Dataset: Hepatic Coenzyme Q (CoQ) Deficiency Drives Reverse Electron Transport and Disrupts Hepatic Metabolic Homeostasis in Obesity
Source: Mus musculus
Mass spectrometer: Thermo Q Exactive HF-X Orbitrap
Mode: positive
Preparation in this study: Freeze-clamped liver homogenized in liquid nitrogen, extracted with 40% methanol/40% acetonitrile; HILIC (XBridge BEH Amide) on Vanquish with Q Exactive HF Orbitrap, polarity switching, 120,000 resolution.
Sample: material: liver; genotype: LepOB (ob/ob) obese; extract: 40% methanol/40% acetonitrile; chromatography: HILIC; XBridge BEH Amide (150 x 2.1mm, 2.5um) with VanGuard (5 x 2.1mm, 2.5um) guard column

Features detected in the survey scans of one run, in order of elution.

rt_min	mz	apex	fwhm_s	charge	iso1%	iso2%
6.85	259.081	4.3e4	7	-	-	-
6.85	335.125	4.1e4	30	-	-	-
6.85	97.029	3.9e4	7	-	-	-
6.85	441.092	3.5e4	7	-	-	-
6.85	163.060	3.4e4	7	-	-	-
6.85	174.088	3.2e4	8	-	-	-
6.85	187.058	3.0e4	35	-	-	-
6.85	198.097	2.9e4	7	-	-	-
6.85	168.033	2.9e4	10	-	-	-
6.85	307.102	2.7e4	7	-	-	-
6.85	392.288	2.6e4	110	-	-	-
6.85	229.050	2.5e4	18	-	-	-
6.85	471.070	2.4e4	7	-	-	-
6.85	224.095	2.3e4	14	-	-	-
6.85	583.146	2.3e4	5	-	-	-
6.85	330.098	2.1e4	8	-	-	-
6.85	337.143	2.0e4	58	-	-	-
6.85	243.134	1.8e4	23	-	-	-
6.85	263.038	1.8e4	10	-	-	-
6.85	315.087	1.8e4	16	-	-	-
6.85	190.108	1.7e4	16	-	-	-
6.85	284.134	1.6e4	22	-	-	-
6.85	277.071	1.5e4	16	-	-	-
6.85	304.061	1.4e4	14	-	-	-
6.88	265.116	5.8e4	45	-	-	-
6.88	288.087	5.7e4	16	-	-	-
6.88	239.002	4.7e4	13	-	-	-
6.88	386.124	4.6e4	11	-	-	-
6.88	180.087	3.3e4	7	-	-	-
6.88	172.097	3.3e4	32	-	-	-
6.88	375.098	3.2e4	18	-	-	-
6.88	289.071	2.9e4	14	-	-	-
6.88	457.161	2.5e4	8	-	-	-
6.88	263.056	2.4e4	14	-	-	-
6.88	261.077	2.3e4	14	-	-	-
6.88	125.108	2.1e4	51	-	-	-
6.88	372.319	2.1e4	91	-	-	-
6.88	287.092	1.9e4	19	-	-	-
6.88	284.087	1.7e4	5	-	-	-
6.88	252.123	1.6e4	14	-	-	-
6.88	446.136	1.6e4	8	-	-	-
6.88	241.156	1.6e4	12	-	-	-
6.88	302.103	1.5e4	10	-	-	-
6.88	133.076	1.5e4	28	-	-	-
6.90	413.266	4.1e4	29	-	-	-
6.90	422.106	3.8e4	7	-	-	-
6.90	123.092	3.4e4	734	-	-	-
6.90	195.989	2.8e4	8	-	-	-
6.90	231.066	2.6e4	14	-	-	-
6.90	381.297	2.3e4	26	-	-	-
6.90	231.084	1.7e4	38	-	-	-
6.92	131.082	2.0e5	8	-	-	-
6.92	229.155	8.1e4	8	-	-	-
6.92	276.155	7.3e4	8	-	-	-
6.92	120.004	7.2e4	11	-	-	-
6.92	159.996	3.7e4	12	-	-	-
6.92	235.982	3.6e4	11	-	-	-
6.92	351.099	3.0e4	32	-	-	-
6.92	277.992	3.0e4	9	-	-	-
6.92	191.980	3.0e4	8	-	-	-
6.92	203.053	2.8e4	24	-	-	-
6.92	147.013	2.2e4	37	-	-	-
6.92	193.972	2.1e4	11	-	-	-
6.92	153.979	2.1e4	6	-	-	-
6.92	145.097	2.0e4	28	-	-	-
6.92	250.993	1.9e4	7	-	-	-
6.92	219.951	1.8e4	9	-	-	-
6.92	225.968	1.8e4	8	-	-	-
6.92	314.160	1.6e4	18	-	-	-
6.92	221.138	1.5e4	44	-	-	-
6.92	144.063	1.4e4	19	-	-	-
6.95	145.014	4.7e4	14	-	-	-
6.95	259.943	3.1e4	11	-	-	-
6.95	174.008	2.4e4	8	-	-	-
6.95	325.915	2.1e4	11	-	-	-
6.95	301.954	2.0e4	11	-	-	-
6.95	266.173	1.4e4	14	-	-	-
6.97	212.897	1.1e5	118	-	-	-
6.97	169.058	6.9e4	6	-	-	-
6.97	316.175	6.3e4	9	-	-	-
6.97	265.960	3.9e4	11	-	-	-
6.97	157.084	2.1e4	32	-	-	-
6.97	341.946	1.7e4	9	-	-	-
6.97	317.115	1.6e4	32	-	-	-
6.99	87.045	1.2e5	8	-	-	-
6.99	164.029	6.6e4	15	-	-	-
6.99	86.061	5.7e4	8	-	-	-
6.99	144.950	4.9e4	15	-	-	-
6.99	258.110	4.3e4	8	-	-	-
6.99	194.079	2.9e4	33	-	-	-
6.99	331.932	2.7e4	15	-	-	-
6.99	269.994	1.8e4	12	-	-	-
6.99	88.040	1.7e4	5	-	-	-
6.99	348.070	1.5e4	7	-	-	-
6.99	365.907	1.5e4	9	-	-	-
6.99	241.059	1.4e4	15	-	-	-
7.01	74.061	8.8e4	18	-	-	-
7.01	316.188	1.4e4	28	-	-	-
7.04	220.106	1.4e5	9	-	-	-
7.04	146.948	2.3e4	21	-	-	-
7.04	124.968	1.5e4	30	-	-	-
7.06	261.102	1.9e5	8	1	9	-
7.06	299.057	1.2e5	8	1	11	-
7.06	236.080	4.8e4	9	-	-	-
7.06	214.895	2.7e4	65	-	-	-
7.06	174.113	1.7e4	27	-	-	-
7.06	227.175	1.4e4	30	-	-	-
7.08	129.052	4.3e4	32	-	-	-
7.08	302.160	3.8e4	8	-	-	-
7.08	162.087	2.0e4	7	-	-	-
7.08	121.069	1.5e4	13	-	-	-
7.08	429.240	1.5e4	26	-	-	-
7.08	293.103	1.4e4	37	-	-	-
7.10	210.899	1.4e5	102	-	-	-
7.10	231.170	3.4e4	8	-	-	-
7.10	350.896	2.3e4	11	-	-	-
7.10	250.949	1.8e4	13	-	-	-
7.10	296.918	1.5e4	11	-	-	-
7.10	368.946	1.5e4	7	-	-	-
7.10	164.092	1.4e4	7	-	-	-
7.13	134.081	1.9e5	7	-	-	-
7.13	175.083	7.8e4	7	-	-	-
7.13	274.910	6.7e4	12	-	-	-
7.13	116.071	6.2e4	8	-	-	-
7.13	310.904	5.1e4	12	-	-	-
7.13	268.893	4.9e4	13	-	-	-
7.13	393.297	4.6e4	32	-	-	-
7.13	318.900	3.1e4	11	-	-	-
7.13	98.061	2.8e4	7	-	-	-
7.13	101.116	2.4e4	30	-	-	-
7.13	179.035	2.4e4	16	-	-	-
7.13	340.882	2.4e4	11	-	-	-
7.13	326.935	2.1e4	15	-	-	-
7.13	374.858	1.6e4	11	-	-	-
7.13	334.865	1.6e4	12	-	-	-
7.13	159.113	1.6e4	23	-	-	-
7.13	308.886	1.6e4	9	-	-	-
7.13	207.159	1.4e4	47	-	-	-
7.15	189.123	2.2e4	7	-	-	-
7.15	112.087	1.8e4	49	-	-	-
7.15	314.147	1.5e4	39	-	-	-
7.15	184.920	1.4e4	13	-	-	-
7.17	318.191	3.0e4	10	-	-	-
7.17	173.129	2.3e4	12	-	-	-
7.17	130.086	2.1e4	14	-	-	-
7.20	130.023	9.6e4	14	-	-	-
7.20	147.044	8.7e4	14	-	-	-
7.20	145.061	2.5e4	10	-	-	-
7.20	206.118	1.8e4	49	-	-	-
7.20	302.206	1.7e4	36	-	-	-
7.20	234.912	1.6e4	20	-	-	-
7.22	245.045	9.7e4	13	-	-	-
7.22	187.031	6.5e4	12	-	-	-
7.22	250.025	4.6e4	10	-	-	-
7.22	203.034	3.7e4	10	-	-	-
7.22	161.165	2.7e4	170	-	-	-
7.22	244.023	2.7e4	7	-	-	-
7.22	667.195	2.3e4	9	-	-	-
7.22	219.186	1.4e4	37	-	-	-
7.22	178.142	1.4e4	39	-	-	-
7.24	208.998	1.7e5	10	-	-	-
7.24	331.092	1.5e5	10	1	14	-
7.24	689.177	1.3e5	9	1	22	-
7.24	524.134	1.3e5	7	2	45	-
7.24	102.055	1.3e5	16	-	-	-
7.24	499.144	1.1e5	9	-	-	-
7.24	162.993	9.1e4	38	-	-	-
7.24	170.056	8.7e4	9	-	-	-
7.24	210.996	8.3e4	10	-	-	-
7.24	477.162	7.7e4	9	-	-	-
7.24	692.185	6.2e4	7	2	42	-
7.24	605.151	6.0e4	7	-	-	-
7.24	168.006	5.3e4	13	-	-	-
7.24	376.041	4.9e4	9	-	-	-
7.24	270.010	4.9e4	9	-	-	-
7.24	354.060	4.7e4	9	-	-	-
7.24	222.893	4.4e4	30	-	-	-
7.24	164.991	4.1e4	36	-	-	-
7.24	375.065	3.9e4	10	-	-	-
7.24	293.146	3.6e4	6	-	-	-
7.24	673.213	3.1e4	5	-	-	-
7.24	776.210	3.0e4	7	-	-	-
7.24	263.017	3.0e4	11	-	-	-
7.24	85.029	2.9e4	13	-	-	-
7.24	695.695	2.6e4	7	-	-	-
7.24	205.130	2.4e4	11	-	-	-
7.24	80.050	2.2e4	13	-	-	-
7.24	289.993	2.1e4	10	-	-	-
7.24	356.058	2.1e4	6	-	-	-
7.24	196.181	2.1e4	47	-	-	-
7.24	712.143	2.0e4	5	-	-	-
7.24	252.023	2.0e4	10	-	-	-
7.24	236.009	1.9e4	13	-	-	-
7.24	546.091	1.9e4	7	-	-	-
7.26	521.126	2.0e5	9	1	13	-
7.26	353.074	1.5e5	13	1	13	-
7.26	695.194	1.5e5	9	1	27	-
7.26	207.014	1.4e5	13	-	-	-
7.26	440.108	1.4e5	10	2	28	-
7.26	505.161	1.1e5	7	-	-	-
